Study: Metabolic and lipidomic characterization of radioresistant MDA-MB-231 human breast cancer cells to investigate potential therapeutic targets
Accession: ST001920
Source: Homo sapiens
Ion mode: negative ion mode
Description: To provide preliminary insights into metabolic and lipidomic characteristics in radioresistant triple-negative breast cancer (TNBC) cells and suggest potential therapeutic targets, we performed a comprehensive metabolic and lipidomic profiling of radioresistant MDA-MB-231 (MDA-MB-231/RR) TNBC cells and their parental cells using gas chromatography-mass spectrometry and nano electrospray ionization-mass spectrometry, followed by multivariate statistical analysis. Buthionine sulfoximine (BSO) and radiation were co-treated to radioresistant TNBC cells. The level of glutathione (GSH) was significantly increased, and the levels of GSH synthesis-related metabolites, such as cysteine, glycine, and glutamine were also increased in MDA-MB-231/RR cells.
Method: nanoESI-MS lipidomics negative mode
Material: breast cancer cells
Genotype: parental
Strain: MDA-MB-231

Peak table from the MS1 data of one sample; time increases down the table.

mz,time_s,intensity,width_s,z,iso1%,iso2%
837.5,58,3.1e3,4,-,-,-
1064.5,58,2.9e3,4,-,-,-
808.5,58,6.0e3,12,1,67,-
787.7,58,6.0e3,1,-,-,-
616.4,58,3.9e3,2,-,-,-
510.2,58,3.4e3,7,-,-,-
774.5,58,3.4e3,13,-,-,-
1065.8,58,3.1e3,14,-,-,-
776.3,58,2.9e3,4,-,-,-
614.6,58,2.8e3,2,-,-,-
1089.8,58,2.7e3,5,-,-,-
507.2,58,2.6e3,6,-,-,-
590.1,58,4.4e3,12,-,-,-
508.6,58,4.2e3,2,-,-,-
558.1,58,3.9e3,6,-,-,-
1040.6,58,3.7e3,13,-,-,-
591.8,58,3.0e3,1,-,-,-
911.6,58,2.6e3,4,1,64,-
818.1,58,2.6e3,1,-,-,-
789.4,58,6.4e3,11,-,-,-
833.6,58,4.0e3,11,-,-,-
1067.3,58,3.9e3,14,-,-,-
540.4,58,3.7e3,2,-,-,-
552.2,58,3.5e3,9,-,-,-
631.0,58,3.3e3,6,-,-,-
577.4,58,2.8e3,3,-,-,-
634.2,58,2.8e3,2,1,60,-
783.4,58,2.7e3,2,-,-,-
549.8,58,2.6e3,3,-,-,-
606.9,58,5.4e3,1,-,-,-
630.8,58,3.1e3,12,-,-,-
608.3,58,6.8e3,15,-,-,-
578.3,58,4.7e3,1,-,-,-
886.6,58,5.7e3,8,-,-,-
557.1,58,5.5e3,11,-,-,-
888.7,58,4.7e3,2,1,77,-
1040.8,58,4.3e3,7,1,63,-
580.3,58,4.0e3,9,-,-,-
588.7,58,3.2e3,2,-,-,-
577.1,58,3.1e3,2,-,-,-
